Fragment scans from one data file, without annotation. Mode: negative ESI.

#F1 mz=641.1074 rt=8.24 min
strong (>30%): 202.0788 299.0268 357.0142 373.0452

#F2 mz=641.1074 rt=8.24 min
strong (>30%): 165.0409 223.0283 239.0598 297.0473 373.0450

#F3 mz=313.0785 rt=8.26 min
strong (>30%): 313.0785

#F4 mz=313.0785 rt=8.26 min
strong (>30%): 91.0220
medium (5-30%): 202.0788

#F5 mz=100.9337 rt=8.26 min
strong (>30%): 100.9337
medium (5-30%): 73.0295

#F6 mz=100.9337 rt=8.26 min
strong (>30%): 73.0295 100.9336
medium (5-30%): 59.0139

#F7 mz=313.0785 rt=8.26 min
strong (>30%): 91.0221
medium (5-30%): 202.0788

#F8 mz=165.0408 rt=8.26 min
strong (>30%): 161.0455 165.0408

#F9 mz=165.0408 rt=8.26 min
strong (>30%): 149.0097 165.0410

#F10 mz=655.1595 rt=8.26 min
strong (>30%): 91.0221 165.0408 202.0788 299.0262 313.0785 433.0118
medium (5-30%): 223.0283 239.0595 284.9743

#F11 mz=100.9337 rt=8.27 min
strong (>30%): 100.9337
medium (5-30%): 80.0016 89.0244
weak (<5%): 93.0207 98.9393

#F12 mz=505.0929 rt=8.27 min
strong (>30%): 505.0930

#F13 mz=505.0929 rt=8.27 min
strong (>30%): 505.0927
weak (<5%): 202.0788 203.0823

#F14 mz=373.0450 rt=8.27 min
strong (>30%): 357.0135 373.0450
medium (5-30%): 202.0788 225.0075 358.9928
weak (<5%): 150.9887

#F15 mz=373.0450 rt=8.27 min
strong (>30%): 357.0139 373.0455
medium (5-30%): 91.0221 202.0788 225.0077

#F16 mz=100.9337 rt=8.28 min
strong (>30%): 100.9336
medium (5-30%): 59.0138 71.0138 73.0295
weak (<5%): 57.9935

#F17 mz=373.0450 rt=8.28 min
strong (>30%): 373.0450

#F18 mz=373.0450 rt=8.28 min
strong (>30%): 225.0076 357.0138 373.0452
medium (5-30%): 202.0788 358.9934
weak (<5%): 150.9893 203.0822

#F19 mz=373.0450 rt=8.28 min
strong (>30%): 225.0077 357.0139 373.0456

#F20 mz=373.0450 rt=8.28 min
strong (>30%): 357.0139 373.0454
medium (5-30%): 202.0788 225.0077

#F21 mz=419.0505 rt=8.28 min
strong (>30%): 419.0505

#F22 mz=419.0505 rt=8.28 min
strong (>30%): 357.0137 373.0450

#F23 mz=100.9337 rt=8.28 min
strong (>30%): 73.0295 100.9337

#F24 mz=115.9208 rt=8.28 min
strong (>30%): 115.9208
medium (5-30%): 113.9263

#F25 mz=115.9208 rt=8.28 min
strong (>30%): 115.9209
weak (<5%): 99.9258

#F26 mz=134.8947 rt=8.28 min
strong (>30%): 134.8949
medium (5-30%): 134.8670
weak (<5%): 134.9158 134.9221 134.9393

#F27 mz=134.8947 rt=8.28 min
strong (>30%): 134.8658 134.8948
weak (<5%): 135.0425

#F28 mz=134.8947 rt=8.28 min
strong (>30%): 134.8948
medium (5-30%): 134.8661
weak (<5%): 135.0423

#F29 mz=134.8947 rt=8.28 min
strong (>30%): 134.8949
medium (5-30%): 134.8663
weak (<5%): 135.0425

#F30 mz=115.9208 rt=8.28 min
strong (>30%): 115.9208
weak (<5%): 99.9257

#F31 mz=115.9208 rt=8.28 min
strong (>30%): 115.9208
weak (<5%): 99.9257

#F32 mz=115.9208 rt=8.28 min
strong (>30%): 115.9209
weak (<5%): 99.9258

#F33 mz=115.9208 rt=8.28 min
strong (>30%): 115.9208
weak (<5%): 99.9258

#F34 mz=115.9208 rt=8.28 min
strong (>30%): 115.9208

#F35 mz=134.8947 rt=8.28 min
strong (>30%): 134.8949
medium (5-30%): 134.8664
weak (<5%): 134.9224

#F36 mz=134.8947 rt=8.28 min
strong (>30%): 134.8658 134.8948
weak (<5%): 135.0424

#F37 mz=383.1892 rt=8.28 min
strong (>30%): 383.1889
medium (5-30%): 99.9257 116.9285 202.0788

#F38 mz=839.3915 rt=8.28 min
strong (>30%): 701.2520 839.3903
medium (5-30%): 336.1249 351.1107 670.2327 702.2543 770.3219
weak (<5%): 334.1090 511.1519 669.2250 739.3043

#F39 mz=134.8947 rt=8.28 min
strong (>30%): 134.8951
weak (<5%): 134.8682 134.9159 134.9222

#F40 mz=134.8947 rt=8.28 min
strong (>30%): 134.8948
medium (5-30%): 134.8670
weak (<5%): 134.9156 134.9218

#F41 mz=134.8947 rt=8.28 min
strong (>30%): 134.8948
medium (5-30%): 134.8665
weak (<5%): 134.9222

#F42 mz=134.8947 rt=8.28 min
strong (>30%): 134.8949
medium (5-30%): 134.8660
weak (<5%): 135.0426

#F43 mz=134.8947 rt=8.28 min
strong (>30%): 134.8658 134.8949
weak (<5%): 135.0424

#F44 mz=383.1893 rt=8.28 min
strong (>30%): 134.8947 136.8917 383.1893
medium (5-30%): 132.9002 135.8948
weak (<5%): 137.8918

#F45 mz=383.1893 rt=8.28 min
strong (>30%): 383.1901
medium (5-30%): 99.9259 116.9287
weak (<5%): 100.9337 115.9209 202.0788

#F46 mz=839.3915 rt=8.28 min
strong (>30%): 701.2509 839.3880
medium (5-30%): 336.1245 351.1099 670.2311 702.2537 770.3209
weak (<5%): 334.1085 511.1508 669.2238 739.3022

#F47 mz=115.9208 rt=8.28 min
strong (>30%): 115.9208
weak (<5%): 99.9258

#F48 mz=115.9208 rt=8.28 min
strong (>30%): 115.9209
weak (<5%): 99.9259

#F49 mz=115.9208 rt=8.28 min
strong (>30%): 115.9209
weak (<5%): 99.9259

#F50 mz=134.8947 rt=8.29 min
strong (>30%): 134.8947
medium (5-30%): 132.9003

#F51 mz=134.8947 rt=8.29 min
strong (>30%): 134.8948
weak (<5%): 99.9258
